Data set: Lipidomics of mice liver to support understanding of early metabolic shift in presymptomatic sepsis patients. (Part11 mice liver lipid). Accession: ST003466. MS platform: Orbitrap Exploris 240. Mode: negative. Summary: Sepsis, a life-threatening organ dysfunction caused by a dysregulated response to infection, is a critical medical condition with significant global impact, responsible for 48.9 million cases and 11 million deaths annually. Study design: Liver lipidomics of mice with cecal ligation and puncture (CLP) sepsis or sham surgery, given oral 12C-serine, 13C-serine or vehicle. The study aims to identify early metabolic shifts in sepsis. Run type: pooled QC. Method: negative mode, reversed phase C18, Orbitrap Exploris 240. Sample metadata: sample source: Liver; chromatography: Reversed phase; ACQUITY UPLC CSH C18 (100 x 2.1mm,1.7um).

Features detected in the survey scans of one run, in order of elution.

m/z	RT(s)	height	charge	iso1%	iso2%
221.025	340	5.1e5	-	-	-
965.157	340	3.0e5	1	91	-
346.018	340	2.4e5	-	-	-
808.096	340	2.2e5	1	47	-
256.955	341	9.5e5	-	-	-
849.111	341	8.4e5	-	-	-
299.002	341	4.4e5	-	-	-
210.950	341	1.0e6	-	-	-
951.521	341	4.2e5	1	63	14
1013.491	341	2.6e5	-	-	-
797.165	341	1.8e5	-	-	-
782.497	342	1.5e6	1	49	15
955.128	342	6.2e5	-	-	-
879.097	342	2.4e5	-	-	-
811.511	342	1.8e5	-	-	-
207.976	342	1.7e5	-	-	-
1069.101	342	1.7e5	-	-	-
779.116	343	1.1e6	1	68	87
493.242	343	5.4e5	-	-	-
806.138	343	3.2e5	-	-	-
828.479	343	3.0e5	1	56	-
807.136	343	3.0e5	1	80	41
870.002	343	2.6e5	-	-	-
901.505	343	2.0e5	1	50	-
857.132	343	1.7e6	1	76	-
861.106	343	1.1e6	1	55	25
848.040	343	5.4e5	1	69	92
801.119	343	5.2e5	-	-	-
892.531	343	2.9e5	-	-	-
858.070	343	2.6e5	-	-	-
894.087	343	2.0e5	-	-	-
840.009	344	5.5e5	1	61	45
802.121	344	4.6e5	-	-	-
839.011	344	4.2e5	-	-	-
810.508	344	3.3e5	-	-	-
979.130	345	1.1e6	1	72	75
774.529	345	1.1e6	1	42	13
747.116	345	1.0e6	1	47	25
727.108	345	7.6e5	1	69	64
655.067	345	7.0e5	1	62	51
853.136	345	6.9e5	1	81	106
880.152	345	4.9e5	1	74	66
838.011	345	4.3e5	-	-	-
919.074	345	3.3e5	1	81	75
880.098	345	1.8e5	-	-	-
951.136	345	4.0e5	-	-	-
952.051	345	2.8e5	1	90	99
944.019	345	2.6e5	1	77	57
942.020	345	1.8e5	1	83	-
843.166	345	1.7e5	1	86	71
848.544	347	7.5e5	1	49	-
952.139	348	8.4e5	-	-	-
983.126	348	3.6e5	1	72	51
1041.080	348	2.6e5	-	-	-
1060.108	348	2.0e5	1	104	55
755.115	348	1.7e5	1	72	-
935.125	349	8.5e5	1	66	45
983.050	349	5.2e5	1	96	97
1055.131	349	4.0e5	1	84	89
849.111	349	1.2e6	1	72	59
877.149	349	4.8e5	1	59	25
965.158	349	4.4e5	1	76	65
821.115	349	3.7e5	1	75	75
808.513	349	2.6e5	1	70	-
595.101	349	2.3e5	1	61	-
1028.049	350	1.6e6	1	87	106
1020.018	351	1.2e6	1	71	64
1018.020	351	1.0e6	1	78	-
1038.079	351	5.4e5	1	78	75
1059.108	351	2.2e5	-	-	-
731.066	351	2.0e5	1	61	56
1053.134	351	1.7e5	1	98	-
778.045	351	8.6e5	1	59	98
782.041	351	3.7e5	1	44	25
733.549	351	2.2e5	1	38	-
768.015	351	2.2e5	1	66	-
798.102	351	2.0e5	1	43	-
882.057	351	1.8e5	-	-	-
788.073	352	5.7e5	1	71	79
770.013	352	3.0e5	1	69	52
783.200	352	2.0e5	1	57	-
859.534	353	1.6e6	1	51	15
741.154	353	4.5e5	1	61	-
819.129	353	2.2e5	1	75	-
294.885	353	1.8e5	-	-	-
927.520	353	1.7e5	1	47	-
836.544	354	4.8e5	1	51	-
893.091	354	1.8e5	-	-	-
939.161	355	1.8e6	1	79	68
872.082	355	1.8e5	-	-	-
906.113	356	4.6e5	1	61	-
865.105	356	3.3e5	1	40	-
829.155	356	2.6e5	-	-	-
893.008	356	2.5e5	-	-	-
873.100	356	2.3e5	1	45	-
877.117	356	2.2e5	-	-	-
671.099	356	7.6e5	1	63	51
811.127	356	5.1e5	1	66	-
833.035	356	3.9e5	-	-	-
653.088	356	3.6e5	1	64	60
790.514	356	3.3e5	1	66	-
828.155	356	2.9e5	-	-	-
937.522	356	1.7e5	-	-	-
1487.286	357	1.5e6	-	-	-
802.122	357	8.6e5	-	-	-
909.089	357	7.1e5	1	74	65
816.141	357	5.3e5	1	81	-
998.489	357	3.0e5	1	48	-
927.093	357	2.2e5	-	-	-
917.019	357	2.0e5	-	-	-
867.008	357	1.8e5	-	-	-
843.026	357	1.7e5	1	71	100
831.113	358	1.3e6	1	81	91
905.113	358	6.5e5	-	-	-
930.501	358	6.0e5	1	53	24
904.116	358	4.3e5	-	-	-
903.116	358	3.9e5	-	-	-
834.035	358	3.8e5	-	-	-
929.016	358	2.1e5	1	91	98
888.062	358	1.6e6	1	83	60
868.531	358	9.7e5	1	54	20
835.033	358	3.3e5	1	70	53
891.010	358	3.0e5	1	43	-
876.037	358	2.9e5	1	49	-
895.088	358	2.4e5	-	-	-
894.009	358	2.4e5	-	-	-
928.096	358	2.3e5	-	-	-
902.114	358	2.1e5	-	-	-
674.097	358	2.1e5	1	47	-
908.112	358	1.8e5	-	-	-
858.503	358	1.7e5	-	-	-
815.141	359	6.4e5	-	-	-
826.062	359	2.7e5	1	68	52
928.013	360	1.8e5	-	-	-
953.121	361	1.5e6	-	-	-
954.123	361	1.4e6	1	96	42
1069.097	361	3.5e5	1	85	75
1068.111	361	1.6e5	-	-	-
817.151	362	1.2e6	1	62	62
864.069	362	1.1e6	1	65	68
856.040	362	8.7e5	-	-	-
854.041	362	8.0e5	-	-	-
874.101	362	4.8e5	-	-	-
981.521	362	2.9e5	-	-	-
853.569	362	2.8e5	-	-	-
750.167	362	2.8e5	-	-	-
916.465	362	2.4e5	-	-	-
880.119	362	2.1e5	-	-	-
966.104	363	1.5e6	-	-	-
967.105	363	1.5e6	-	-	-
918.547	363	9.4e5	-	-	-
854.494	363	5.2e5	-	-	-
775.203	364	4.2e5	-	-	-
773.204	364	7.6e5	-	-	-
980.516	364	5.3e5	-	-	-
979.133	364	3.4e5	-	-	-
852.566	365	1.3e6	-	-	-
945.203	366	1.4e6	1	74	-
567.087	366	1.1e6	1	52	42
990.208	366	7.5e5	-	-	-
971.099	366	4.9e5	-	-	-
683.172	366	1.7e6	-	-	-
203.074	366	1.2e6	-	-	-
774.202	366	4.2e5	-	-	-
201.071	367	1.1e6	-	-	-
989.209	367	6.4e5	-	-	-
938.212	367	6.1e5	-	-	-
686.171	367	5.4e5	-	-	-
913.191	367	1.2e6	-	-	-
219.307	367	6.1e5	-	-	-
878.305	368	1.5e6	-	-	-
902.216	368	1.4e6	-	-	-
976.135	368	1.3e6	1	72	79
997.160	368	1.3e6	1	94	-
857.207	368	7.4e5	-	-	-
227.492	368	6.3e5	-	-	-
869.129	368	6.2e5	-	-	-
315.058	368	5.8e5	-	-	-
956.128	368	5.6e5	-	-	-
219.807	368	4.1e5	-	-	-
879.102	369	1.1e6	-	-	-
911.195	369	1.1e6	1	78	-
655.158	369	1.1e6	1	63	-
859.535	369	5.7e5	-	-	-
219.301	369	4.2e5	-	-	-
873.180	369	1.7e6	-	-	-
760.492	369	1.6e6	1	40	-
931.133	369	1.3e6	1	60	-
807.101	369	6.5e5	-	-	-
929.134	369	5.8e5	1	85	-
219.557	369	5.7e5	-	-	-
957.074	370	1.2e6	-	-	-
317.072	370	6.3e5	-	-	-
288.936	370	4.8e5	-	-	-
745.503	371	9.8e5	-	-	-
961.070	371	9.3e5	1	50	-
921.181	371	4.3e5	-	-	-
378.918	371	3.6e5	-	-	-
953.176	371	5.9e5	-	-	-
956.073	372	1.7e6	-	-	-
863.162	372	7.4e5	1	81	-
310.931	372	2.9e5	-	-	-
970.099	373	7.3e5	-	-	-
803.197	373	3.8e5	-	-	-
991.187	374	4.2e5	-	-	-
919.183	374	3.0e5	-	-	-
775.067	375	5.5e5	-	-	-
742.155	376	7.4e5	-	-	-
771.516	376	3.4e5	-	-	-
755.175	377	1.3e6	1	68	44
615.129	377	7.0e5	-	-	-
773.144	377	6.5e5	1	49	-
684.133	377	5.4e5	-	-	-
768.189	377	5.3e5	1	68	-
389.076	377	5.0e5	-	-	-
1373.348	377	4.6e5	-	-	-
417.071	377	4.6e5	-	-	-
813.192	377	4.5e5	-	-	-
726.143	377	3.0e5	-	-	-
962.535	378	6.6e5	-	-	-
689.167	378	6.1e5	-	-	-
823.062	378	4.8e5	-	-	-
773.069	378	4.8e5	-	-	-
849.118	379	7.3e5	1	84	61
772.147	379	5.7e5	-	-	-
1024.505	379	5.4e5	-	-	-
879.525	379	2.7e5	-	-	-
894.548	379	1.8e6	1	55	-
956.517	379	1.1e6	1	41	-
871.533	379	8.7e5	1	49	-
567.088	379	6.7e5	-	-	-
655.068	379	6.5e5	1	63	-
748.492	379	4.8e5	-	-	-
746.123	379	3.5e5	-	-	-
803.100	380	1.2e6	-	-	-
805.103	380	1.0e6	1	46	-
816.532	380	5.4e5	-	-	-
745.116	380	3.9e5	-	-	-
930.133	380	3.8e5	-	-	-
881.156	380	2.9e5	-	-	-
787.509	380	2.3e5	-	-	-
962.078	381	1.6e6	1	85	66
954.049	381	1.4e6	1	57	-
953.051	381	1.2e6	-	-	-
952.052	381	1.1e6	-	-	-
978.130	381	9.8e5	-	-	-
812.033	381	9.4e5	1	45	-
1009.129	381	8.0e5	1	90	78
877.129	381	6.4e5	-	-	-
961.071	381	4.4e5	-	-	-
942.021	381	4.2e5	-	-	-
1030.047	381	4.0e5	-	-	-
944.020	381	3.6e5	-	-	-
958.147	381	2.4e5	-	-	-
853.134	382	7.8e5	1	77	98
929.131	382	4.5e5	-	-	-
880.154	382	3.8e5	-	-	-
1007.147	382	6.6e5	1	88	-
878.129	382	6.5e5	1	77	19
967.172	382	5.1e5	1	93	83
882.153	382	3.0e5	1	58	-
997.160	382	2.6e5	-	-	-
210.950	383	8.8e5	-	-	-
932.146	383	5.0e5	-	-	-
786.508	383	3.1e5	-	-	-
256.955	384	7.7e5	-	-	-
493.242	384	3.6e5	1	28	-
299.002	384	2.9e5	-	-	-
871.183	384	2.9e5	1	50	-
999.161	384	2.0e5	-	-	-
346.018	384	1.9e5	-	-	-
953.180	384	1.7e5	-	-	-
378.918	384	1.7e5	-	-	-
1083.145	384	3.9e5	1	91	81
221.025	384	3.3e5	-	-	-
341.049	384	3.1e5	-	-	-
769.148	385	7.5e5	1	59	-
219.845	385	2.2e5	-	-	-
207.837	385	1.7e5	-	-	-
873.159	386	3.5e5	-	-	-
874.160	386	3.2e5	-	-	-
288.936	386	2.6e5	-	-	-
980.133	386	2.5e5	-	-	-
843.148	388	3.0e5	-	-	-
733.480	388	3.0e5	-	-	-
863.163	388	1.7e6	-	-	-
876.575	388	3.6e5	-	-	-
864.164	389	1.7e6	1	78	53
772.146	389	1.1e6	-	-	-
749.167	390	1.8e6	-	-	-
774.144	390	6.7e5	-	-	-
777.065	390	4.5e5	-	-	-
743.153	390	4.0e5	-	-	-
736.491	390	1.7e6	-	-	-
814.031	390	5.7e5	-	-	-
939.161	390	5.7e5	-	-	-
771.146	391	1.4e6	-	-	-
227.493	391	4.5e5	-	-	-
773.069	392	1.4e6	1	58	-
594.043	392	1.4e6	-	-	-
612.134	392	1.1e6	-	-	-
740.547	392	1.1e6	-	-	-
850.120	392	1.0e6	1	60	-
878.076	392	7.7e5	-	-	-
742.155	392	6.5e5	-	-	-
785.060	392	6.0e5	-	-	-
754.177	392	5.9e5	-	-	-
764.515	392	5.9e5	-	-	-
775.141	392	5.4e5	-	-	-
816.072	392	5.4e5	-	-	-
768.188	392	4.1e5	-	-	-
201.071	392	1.6e6	-	-	-
611.133	392	1.4e6	-	-	-
801.548	392	1.3e6	-	-	-
203.074	392	1.2e6	-	-	-
737.496	392	8.8e5	-	-	-
781.069	392	8.1e5	-	-	-
1421.264	392	7.7e5	1	84	-
766.096	392	7.5e5	-	-	-
613.130	392	6.6e5	-	-	-
868.048	392	6.5e5	-	-	-
689.169	393	1.5e6	-	-	-
773.144	393	1.0e6	-	-	-
813.195	393	5.2e5	-	-	-
775.066	394	1.4e6	1	46	-
750.165	394	8.5e5	-	-	-
227.496	394	5.4e5	-	-	-
783.063	394	4.8e5	-	-	-
849.121	394	1.1e6	-	-	-
879.077	394	6.1e5	-	-	-
802.551	394	5.6e5	-	-	-
842.147	395	7.7e5	-	-	-
788.547	396	8.3e5	-	-	-
954.123	397	5.4e5	-	-	-
571.192	397	3.6e5	-	-	-
378.918	397	3.4e5	-	-	-
311.169	397	3.2e5	-	-	-
547.322	397	1.4e6	1	29	-
597.304	397	3.9e5	-	-	-
310.931	397	3.0e5	-	-	-
508.876	397	2.8e5	-	-	-
563.334	397	2.6e5	1	31	-
931.677	397	2.2e5	-	-	-
591.329	398	1.7e6	1	36	-
556.218	398	8.9e5	1	42	55
550.183	398	7.8e5	1	29	-
242.943	398	6.7e5	-	-	-
590.334	398	4.9e5	-	-	-
440.889	398	4.8e5	-	-	-
288.936	398	4.3e5	1	21	-
421.226	398	2.5e5	-	-	-
545.347	398	1.9e5	-	-	-
569.195	399	4.8e5	-	-	-
372.901	399	2.6e5	-	-	-
867.187	399	3.3e5	-	-	-
868.188	399	3.2e5	1	88	75
1083.163	399	2.3e5	1	51	-
1019.201	399	2.0e5	1	75	64
219.845	400	2.3e5	-	-	-
953.122	401	5.0e5	-	-	-
1095.219	401	4.4e5	1	85	86
955.121	401	4.2e5	-	-	-
877.524	401	2.4e5	1	53	-
235.926	401	2.0e5	-	-	-
221.025	402	1.1e6	1	9	-
930.133	402	4.3e5	-	-	-
1051.191	402	2.0e5	1	94	74
969.103	402	1.7e5	1	60	-
931.133	403	5.8e5	1	64	106
815.555	403	3.9e5	1	41	-
962.080	403	3.2e5	1	96	59
1039.080	403	2.6e5	-	-	-
1080.143	403	2.6e5	1	98	-
1117.497	403	1.8e5	-	-	-
982.227	403	1.8e5	-	-	-
1054.522	403	1.7e5	-	-	-
908.518	403	3.9e5	-	-	-
712.492	404	4.8e5	1	45	-
743.138	404	4.0e5	1	65	-
241.056	404	3.5e5	-	-	-
387.097	404	3.4e5	1	42	33
732.104	404	2.7e5	-	-	-
203.074	404	2.6e5	-	-	-
298.047	404	2.4e5	-	-	-
956.121	404	2.4e5	-	-	-
983.225	404	1.8e5	-	-	-
655.066	405	5.9e5	1	67	47
842.532	405	5.8e5	1	45	-
982.524	405	5.6e5	-	-	-
745.116	405	4.8e5	-	-	-
964.540	405	4.0e5	-	-	-
225.025	405	2.3e5	-	-	-
981.226	405	1.7e5	-	-	-
840.531	405	1.2e6	-	-	-
803.195	405	7.5e5	-	-	-
864.163	405	4.7e5	1	79	50
867.549	405	4.6e5	-	-	-
224.028	405	3.6e5	-	-	-
932.148	405	3.2e5	-	-	-
491.359	405	3.0e5	1	43	-
